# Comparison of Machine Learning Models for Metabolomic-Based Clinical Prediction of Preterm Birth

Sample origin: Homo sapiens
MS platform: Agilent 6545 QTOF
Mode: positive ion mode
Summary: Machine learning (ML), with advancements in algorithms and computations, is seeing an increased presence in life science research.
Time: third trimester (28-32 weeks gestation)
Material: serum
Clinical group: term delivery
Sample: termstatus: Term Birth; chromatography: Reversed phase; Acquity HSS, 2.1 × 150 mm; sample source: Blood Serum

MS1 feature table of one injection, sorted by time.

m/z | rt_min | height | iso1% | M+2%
215.088 | 2.91 | 2.6e3 | - | -
84.960 | 2.91 | 2.0e3 | - | -
197.078 | 2.91 | 1.9e3 | - | -
211.093 | 2.91 | 2.8e3 | - | -
167.067 | 2.91 | 2.3e3 | - | -
233.099 | 2.91 | 8.2e2 | - | -
211.057 | 2.92 | 7.4e2 | - | -
152.107 | 2.92 | 6.2e2 | - | -
212.127 | 2.92 | 1.1e3 | - | -
319.138 | 2.92 | 9.4e2 | - | -
155.068 | 2.92 | 5.9e2 | - | -
255.083 | 2.93 | 1.0e3 | - | -
259.075 | 2.94 | 9.8e2 | - | -
184.169 | 2.96 | 3.3e3 | 13 | -
102.091 | 2.96 | 7.9e2 | - | -
219.053 | 2.97 | 1.7e3 | - | -
296.064 | 2.97 | 7.9e2 | - | -
212.148 | 2.97 | 7.5e2 | - | -
107.541 | 2.97 | 7.2e2 | - | -
87.028 | 2.97 | 6.8e2 | - | -
172.133 | 2.97 | 6.0e2 | - | -
117.540 | 2.98 | 7.5e2 | - | -
158.086 | 2.98 | 3.6e3 | 12 | -
138.053 | 2.98 | 1.2e3 | - | -
233.076 | 2.99 | 1.1e3 | - | -
264.613 | 2.99 | 8.7e2 | - | -
220.114 | 3.00 | 8.5e2 | - | -
116.071 | 3.00 | 8.3e2 | - | -
181.047 | 3.00 | 1.8e3 | - | -
379.710 | 3.00 | 1.6e3 | 41 | -
273.093 | 3.01 | 2.9e3 | 12 | -
188.031 | 3.01 | 8.5e2 | - | -
156.102 | 3.01 | 7.1e2 | - | -
228.120 | 3.02 | 1.1e3 | - | -
242.100 | 3.02 | 1.1e3 | - | -
231.083 | 3.03 | 3.2e3 | 11 | -
101.007 | 3.03 | 7.8e2 | - | -
143.070 | 3.03 | 5.9e2 | - | -
180.063 | 3.03 | 1.8e3 | - | -
147.030 | 3.03 | 1.3e3 | - | -
207.023 | 3.03 | 1.2e3 | - | -
289.124 | 3.03 | 1.1e3 | - | -
123.080 | 3.03 | 8.3e2 | - | -
223.105 | 3.03 | 6.1e2 | - | -
245.099 | 3.04 | 2.6e3 | - | -
121.520 | 3.04 | 1.4e3 | - | -
252.084 | 3.04 | 9.2e2 | - | -
249.064 | 3.04 | 7.2e2 | - | -
203.088 | 3.04 | 6.9e2 | - | -
214.143 | 3.05 | 1.1e3 | - | -
339.189 | 3.05 | 6.1e2 | - | -
218.138 | 3.05 | 1.5e3 | - | -
211.143 | 3.05 | 1.1e3 | - | -
173.079 | 3.06 | 1.5e3 | - | -
291.131 | 3.06 | 8.5e2 | - | -
231.120 | 3.06 | 6.6e2 | - | -
178.122 | 3.06 | 6.6e2 | - | -
240.140 | 3.06 | 2.2e3 | - | -
232.154 | 3.07 | 2.6e3 | 14 | -
257.149 | 3.08 | 2.1e3 | 15 | -
170.081 | 3.08 | 1.7e3 | - | -
248.149 | 3.08 | 1.3e3 | - | -
238.106 | 3.08 | 1.3e3 | - | -
192.062 | 3.08 | 1.0e3 | - | -
168.063 | 3.08 | 4.0e3 | 8 | -
279.131 | 3.08 | 1.0e3 | - | -
167.068 | 3.09 | 1.4e3 | - | -
225.109 | 3.09 | 9.0e2 | - | -
212.093 | 3.09 | 8.8e2 | - | -
233.069 | 3.09 | 6.0e2 | - | -
181.071 | 3.10 | 3.1e3 | - | -
215.088 | 3.10 | 2.0e3 | - | -
183.071 | 3.10 | 1.8e3 | - | -
190.047 | 3.10 | 1.0e3 | - | -
176.073 | 3.10 | 9.0e2 | - | -
163.034 | 3.10 | 6.0e2 | - | -
431.225 | 3.10 | 4.0e3 | 20 | -
276.143 | 3.10 | 1.1e3 | - | -
229.068 | 3.11 | 3.6e3 | - | -
301.125 | 3.11 | 3.0e3 | 15 | -
195.063 | 3.11 | 1.3e3 | - | -
142.086 | 3.11 | 5.9e2 | - | -
169.096 | 3.12 | 1.8e3 | - | -
239.088 | 3.12 | 1.6e3 | - | -
144.101 | 3.12 | 7.5e2 | - | -
201.109 | 3.13 | 1.8e3 | - | -
253.152 | 3.14 | 6.0e2 | - | -
194.079 | 3.14 | 2.2e3 | - | -
226.105 | 3.15 | 4.3e3 | - | -
172.133 | 3.15 | 1.2e3 | - | -
182.078 | 3.16 | 2.5e3 | - | -
224.089 | 3.16 | 2.1e3 | - | -
319.135 | 3.16 | 8.1e2 | - | -
144.080 | 3.16 | 8.1e2 | - | -
107.541 | 3.16 | 1.6e3 | - | -
97.065 | 3.17 | 6.5e2 | - | -
124.075 | 3.17 | 5.9e2 | - | -
219.053 | 3.17 | 4.4e3 | 10 | -
87.028 | 3.17 | 1.3e3 | - | -
225.121 | 3.17 | 9.2e2 | - | -
204.159 | 3.17 | 8.0e2 | - | -
196.096 | 3.17 | 6.4e2 | - | -
471.229 | 3.18 | 1.1e3 | - | -
205.044 | 3.18 | 6.8e2 | - | -
224.127 | 3.18 | 6.8e2 | - | -
277.124 | 3.18 | 6.8e2 | - | -
156.102 | 3.19 | 1.4e3 | - | -
329.203 | 3.19 | 1.3e3 | - | -
149.057 | 3.19 | 6.9e2 | - | -
126.555 | 3.19 | 6.4e2 | - | -
193.083 | 3.20 | 2.2e3 | - | -
168.099 | 3.20 | 1.2e3 | - | -
210.073 | 3.20 | 7.4e2 | - | -
379.182 | 3.21 | 9.0e2 | - | -
185.128 | 3.22 | 3.7e3 | 9 | -
247.114 | 3.22 | 1.6e3 | - | -
146.117 | 3.22 | 1.3e3 | - | -
126.054 | 3.22 | 8.3e2 | - | -
258.205 | 3.22 | 7.2e2 | - | -
231.083 | 3.22 | 1.9e3 | - | -
126.091 | 3.22 | 6.2e2 | - | -
199.106 | 3.23 | 2.8e3 | - | -
100.112 | 3.23 | 6.0e2 | - | -
195.072 | 3.23 | 5.9e2 | - | -
303.104 | 3.24 | 3.6e3 | 11 | -
267.141 | 3.24 | 6.6e2 | - | -
190.144 | 3.25 | 2.2e3 | - | -
111.525 | 3.25 | 6.4e2 | - | -
143.070 | 3.26 | 2.9e3 | - | -
269.149 | 3.26 | 6.4e2 | - | -
261.120 | 3.26 | 4.5e3 | 13 | -
214.143 | 3.26 | 3.0e3 | 15 | -
165.052 | 3.26 | 1.2e3 | - | -
105.525 | 3.27 | 8.4e2 | - | -
249.064 | 3.27 | 1.1e3 | - | -
102.033 | 3.27 | 9.5e2 | - | -
113.059 | 3.27 | 6.6e2 | - | -
165.112 | 3.28 | 2.3e3 | - | -
491.655 | 3.28 | 7.0e2 | 51 | -
182.138 | 3.28 | 5.9e2 | - | -
404.214 | 3.28 | 2.8e3 | 16 | -
175.034 | 3.28 | 2.1e3 | - | -
140.143 | 3.28 | 1.5e3 | - | -
306.149 | 3.28 | 1.1e3 | - | -
153.052 | 3.28 | 1.1e3 | - | -
301.126 | 3.29 | 2.0e3 | - | -
244.128 | 3.29 | 1.1e3 | - | -
277.146 | 3.29 | 8.2e2 | - | -
309.180 | 3.30 | 9.1e2 | - | -
164.068 | 3.30 | 5.9e2 | - | -
273.130 | 3.30 | 1.5e3 | - | -
256.115 | 3.30 | 1.4e3 | - | -
222.112 | 3.30 | 9.4e2 | - | -
258.169 | 3.31 | 2.2e3 | 14 | -
255.083 | 3.32 | 1.9e3 | - | -
191.092 | 3.33 | 2.1e3 | - | -
250.105 | 3.33 | 6.0e2 | - | -
140.068 | 3.33 | 2.3e3 | - | -
111.080 | 3.33 | 8.9e2 | - | -
269.119 | 3.34 | 1.5e3 | - | -
191.042 | 3.34 | 6.6e2 | - | -
271.164 | 3.34 | 6.2e2 | - | -
220.058 | 3.34 | 9.2e2 | - | -
195.073 | 3.35 | 1.9e3 | - | -
254.100 | 3.35 | 1.8e3 | - | -
265.115 | 3.35 | 8.8e2 | - | -
199.058 | 3.35 | 3.3e3 | - | -
542.292 | 3.35 | 2.9e3 | 28 | -
228.123 | 3.35 | 1.9e3 | - | -
323.156 | 3.35 | 1.8e3 | 19 | -
351.151 | 3.35 | 1.2e3 | - | -
277.117 | 3.35 | 7.1e2 | - | -
167.067 | 3.36 | 1.8e3 | - | -
182.079 | 3.36 | 1.6e3 | - | -
115.075 | 3.36 | 1.4e3 | - | -
171.062 | 3.36 | 9.8e2 | - | -
98.975 | 3.36 | 8.0e2 | - | -
214.076 | 3.36 | 7.0e2 | - | -
378.198 | 3.36 | 6.5e2 | - | -
293.090 | 3.36 | 5.9e2 | - | -
254.138 | 3.36 | 5.9e2 | - | -
145.086 | 3.37 | 3.4e3 | - | -
363.131 | 3.37 | 3.1e3 | 14 | -
173.065 | 3.37 | 1.8e3 | 16 | -
109.064 | 3.37 | 1.7e3 | - | -
103.528 | 3.37 | 1.2e3 | - | -
264.038 | 3.37 | 1.0e3 | - | -
391.129 | 3.37 | 9.9e2 | - | -
124.006 | 3.37 | 9.5e2 | - | -
357.088 | 3.37 | 8.7e2 | - | -
432.208 | 3.37 | 8.7e2 | - | -
183.100 | 3.37 | 8.3e2 | - | -
263.113 | 3.37 | 6.3e2 | - | -
385.113 | 3.37 | 5.9e2 | - | -
229.104 | 3.37 | 3.4e3 | 13 | -
367.148 | 3.37 | 2.8e3 | 20 | 14
124.041 | 3.37 | 1.2e3 | - | -
164.060 | 3.37 | 7.6e2 | - | -
329.089 | 3.37 | 7.0e2 | - | -
525.218 | 3.37 | 6.2e2 | - | -
167.996 | 3.38 | 2.3e3 | - | -
334.172 | 3.38 | 1.2e3 | - | -
57.069 | 3.38 | 1.1e3 | - | -
242.069 | 3.38 | 9.5e2 | - | -
105.015 | 3.38 | 7.1e2 | - | -
121.539 | 3.38 | 5.9e2 | - | -
243.182 | 3.38 | 3.2e3 | 29 | -
367.182 | 3.38 | 1.2e3 | - | -
485.356 | 3.38 | 1.2e3 | - | -
163.034 | 3.38 | 1.1e3 | - | -
184.097 | 3.38 | 9.3e2 | - | -
290.099 | 3.38 | 6.0e2 | - | -
395.177 | 3.39 | 2.0e3 | 17 | -
211.143 | 3.39 | 1.3e3 | - | -
202.047 | 3.39 | 1.1e3 | - | -
225.109 | 3.39 | 3.3e3 | - | -
321.142 | 3.39 | 1.9e3 | 19 | -
464.235 | 3.39 | 1.8e3 | 23 | -
237.073 | 3.39 | 1.6e3 | - | -
255.120 | 3.39 | 1.2e3 | - | -
298.095 | 3.39 | 6.7e2 | - | -
282.130 | 3.39 | 6.1e2 | - | -
120.080 | 3.40 | 1.3e3 | - | -
202.108 | 3.40 | 1.1e3 | - | -
294.134 | 3.40 | 9.4e2 | - | -
189.123 | 3.40 | 8.5e2 | - | -
249.157 | 3.40 | 6.5e2 | - | -
225.121 | 3.41 | 2.0e3 | - | -
178.084 | 3.41 | 9.6e2 | - | -
299.157 | 3.41 | 6.5e2 | - | -
239.148 | 3.42 | 3.9e3 | 11 | -
139.051 | 3.42 | 1.6e3 | - | -
323.100 | 3.42 | 1.1e3 | - | -
256.175 | 3.42 | 8.3e2 | - | -
102.091 | 3.42 | 6.8e2 | - | -
293.146 | 3.43 | 2.4e3 | - | -
201.109 | 3.43 | 1.9e3 | - | -
208.094 | 3.43 | 9.5e2 | - | -
359.166 | 3.43 | 6.2e2 | - | -
285.148 | 3.43 | 5.9e2 | - | -
219.054 | 3.43 | 1.6e3 | - | -
87.028 | 3.43 | 8.7e2 | - | -
107.541 | 3.43 | 6.7e2 | - | -
135.101 | 3.44 | 4.2e3 | - | -
111.043 | 3.44 | 3.4e3 | 11 | -
223.143 | 3.44 | 1.4e3 | - | -
104.518 | 3.44 | 8.3e2 | - | -
167.002 | 3.44 | 3.3e3 | - | -
173.018 | 3.44 | 2.6e3 | - | -
205.044 | 3.44 | 1.5e3 | - | -
569.290 | 3.44 | 1.4e3 | 25 | -
73.064 | 3.44 | 7.7e2 | - | -
271.078 | 3.44 | 6.7e2 | - | -
208.028 | 3.44 | 6.5e2 | - | -
151.036 | 3.45 | 6.8e2 | - | -
117.102 | 3.45 | 3.4e3 | - | -
693.365 | 3.45 | 1.8e3 | 32 | -
239.142 | 3.46 | 1.6e3 | - | -
267.131 | 3.46 | 9.1e2 | - | -
221.169 | 3.46 | 8.6e2 | - | -
294.093 | 3.46 | 8.0e2 | - | -
295.157 | 3.46 | 7.3e2 | - | -
200.127 | 3.47 | 4.2e3 | 11 | -
379.182 | 3.47 | 4.0e3 | 18 | -
257.098 | 3.47 | 1.8e3 | - | -
247.114 | 3.47 | 1.2e3 | - | -
485.245 | 3.47 | 6.6e2 | - | -
531.277 | 3.47 | 6.5e2 | - | -
275.109 | 3.47 | 3.9e3 | - | -
390.198 | 3.47 | 2.6e3 | - | -
287.109 | 3.47 | 2.0e3 | - | -
195.063 | 3.47 | 1.6e3 | - | -
394.232 | 3.47 | 1.3e3 | 23 | -
160.075 | 3.47 | 1.2e3 | - | -
117.057 | 3.47 | 1.1e3 | - | -
152.081 | 3.47 | 7.0e2 | - | -
276.117 | 3.47 | 7.0e2 | - | -
462.219 | 3.47 | 6.8e2 | - | -
115.054 | 3.47 | 6.7e2 | - | -
409.187 | 3.48 | 2.6e3 | 21 | -
130.065 | 3.48 | 2.1e3 | - | -
249.061 | 3.48 | 1.9e3 | - | -
142.065 | 3.48 | 1.3e3 | - | -
302.146 | 3.48 | 1.1e3 | - | -
91.054 | 3.48 | 7.8e2 | - | -
420.208 | 3.48 | 7.2e2 | - | -
431.225 | 3.48 | 3.0e3 | - | -
143.072 | 3.48 | 2.0e3 | - | -
492.229 | 3.48 | 9.1e2 | - | -
289.048 | 3.48 | 8.0e2 | - | -
266.099 | 3.48 | 6.9e2 | - | -
707.345 | 3.48 | 5.9e2 | - | -
301.125 | 3.49 | 1.6e3 | - | -
271.114 | 3.49 | 1.9e3 | - | -
515.281 | 3.49 | 1.1e3 | - | -
596.312 | 3.49 | 8.6e2 | - | -
217.068 | 3.49 | 6.9e2 | - | -
200.089 | 3.50 | 2.8e3 | - | -
237.109 | 3.50 | 1.4e3 | - | -
346.181 | 3.50 | 1.3e3 | - | -
317.120 | 3.50 | 1.0e3 | - | -
235.104 | 3.50 | 8.8e2 | - | -
373.189 | 3.50 | 6.5e2 | - | -
219.110 | 3.50 | 3.2e3 | 11 | -
464.235 | 3.50 | 3.0e3 | 19 | -
289.124 | 3.51 | 2.1e3 | - | -
114.091 | 3.51 | 4.2e3 | - | -
372.188 | 3.51 | 2.4e3 | - | -
136.073 | 3.51 | 1.4e3 | - | -
172.052 | 3.51 | 7.6e2 | - | -
332.131 | 3.51 | 7.4e2 | - | -
208.098 | 3.51 | 5.9e2 | - | -
315.140 | 3.52 | 2.5e3 | - | -
255.132 | 3.53 | 6.9e2 | - | -
185.115 | 3.53 | 6.7e2 | - | -
236.128 | 3.53 | 4.0e3 | 14 | -
259.114 | 3.53 | 1.6e3 | - | -
281.112 | 3.53 | 1.3e3 | - | -
284.159 | 3.54 | 1.1e3 | - | -
197.128 | 3.54 | 6.0e2 | - | -
445.240 | 3.54 | 3.3e3 | 23 | -
168.063 | 3.54 | 2.2e3 | - | -
173.107 | 3.54 | 1.8e3 | - | -
189.123 | 3.54 | 1.7e3 | - | -
177.050 | 3.54 | 1.2e3 | - | -
102.091 | 3.54 | 9.8e2 | - | -
210.110 | 3.54 | 6.8e2 | - | -
257.045 | 3.54 | 6.7e2 | - | -
237.159 | 3.55 | 2.0e3 | 16 | -
115.075 | 3.55 | 1.9e3 | - | -
319.161 | 3.55 | 1.6e3 | - | -
253.154 | 3.55 | 1.2e3 | - | -
61.007 | 3.55 | 1.1e3 | - | -
337.172 | 3.55 | 9.6e2 | - | -
199.156 | 3.55 | 6.5e2 | - | -
242.138 | 3.55 | 9.3e2 | - | -
240.121 | 3.56 | 1.4e3 | - | -
238.106 | 3.56 | 1.1e3 | - | -
575.303 | 3.56 | 7.9e2 | 44 | -
404.213 | 3.56 | 1.8e3 | - | -
693.365 | 3.56 | 1.5e3 | - | -
189.013 | 3.56 | 8.0e2 | - | -
138.091 | 3.57 | 7.0e2 | - | -
261.064 | 3.58 | 2.1e3 | - | -
479.122 | 3.58 | 1.1e3 | - | -
106.027 | 3.58 | 7.5e2 | - | -
56.964 | 3.58 | 5.9e2 | - | -
299.079 | 3.58 | 4.4e3 | 10 | -
582.297 | 3.58 | 2.9e3 | 24 | -
299.145 | 3.58 | 2.7e3 | 15 | -
96.520 | 3.58 | 1.9e3 | - | -
193.045 | 3.58 | 1.1e3 | - | -
215.076 | 3.58 | 9.0e2 | - | -
95.049 | 3.58 | 7.5e2 | - | -
391.126 | 3.58 | 6.4e2 | - | -
180.099 | 3.59 | 3.5e3 | - | -
261.140 | 3.59 | 2.6e3 | 19 | -
210.043 | 3.59 | 1.9e3 | - | -
195.149 | 3.59 | 1.6e3 | - | -
285.123 | 3.59 | 1.3e3 | - | -
321.061 | 3.59 | 1.1e3 | - | -
85.012 | 3.59 | 7.8e2 | - | -
291.133 | 3.59 | 7.2e2 | - | -
260.010 | 3.59 | 6.3e2 | - | -
457.140 | 3.59 | 6.3e2 | - | -
240.159 | 3.59 | 6.0e2 | - | -
103.590 | 3.59 | 2.9e3 | - | -
226.016 | 3.59 | 1.7e3 | - | -
56.049 | 3.59 | 1.4e3 | - | -
543.289 | 3.59 | 1.4e3 | - | -
165.138 | 3.59 | 1.3e3 | - | -
97.991 | 3.59 | 1.1e3 | - | -
273.156 | 3.59 | 1.1e3 | - | -
215.022 | 3.59 | 9.9e2 | - | -
126.593 | 3.59 | 9.6e2 | - | -
151.032 | 3.60 | 2.7e3 | - | -
131.036 | 3.60 | 2.4e3 | - | -
148.112 | 3.60 | 1.7e3 | - | -
410.226 | 3.60 | 1.1e3 | - | -
448.240 | 3.60 | 9.1e2 | - | -
245.099 | 3.60 | 2.7e3 | - | -
432.209 | 3.60 | 2.2e3 | - | -
200.127 | 3.60 | 1.7e3 | - | -
298.125 | 3.60 | 1.1e3 | - | -
180.063 | 3.60 | 6.5e2 | - | -
545.292 | 3.61 | 1.9e3 | 28 | -
418.227 | 3.61 | 1.4e3 | - | -
694.368 | 3.61 | 5.8e2 | - | -
158.117 | 3.61 | 3.2e3 | - | -
379.182 | 3.61 | 1.4e3 | - | -
211.057 | 3.61 | 1.3e3 | - | -
159.065 | 3.61 | 8.9e2 | - | -
135.080 | 3.61 | 6.5e2 | - | -
154.084 | 3.61 | 6.2e2 | - | -
182.079 | 3.62 | 3.0e3 | - | -
261.131 | 3.62 | 1.6e3 | - | -
263.079 | 3.62 | 8.7e2 | - | -
216.123 | 3.62 | 7.1e2 | - | -
109.041 | 3.62 | 6.3e2 | - | -
617.313 | 3.63 | 1.7e3 | 32 | -
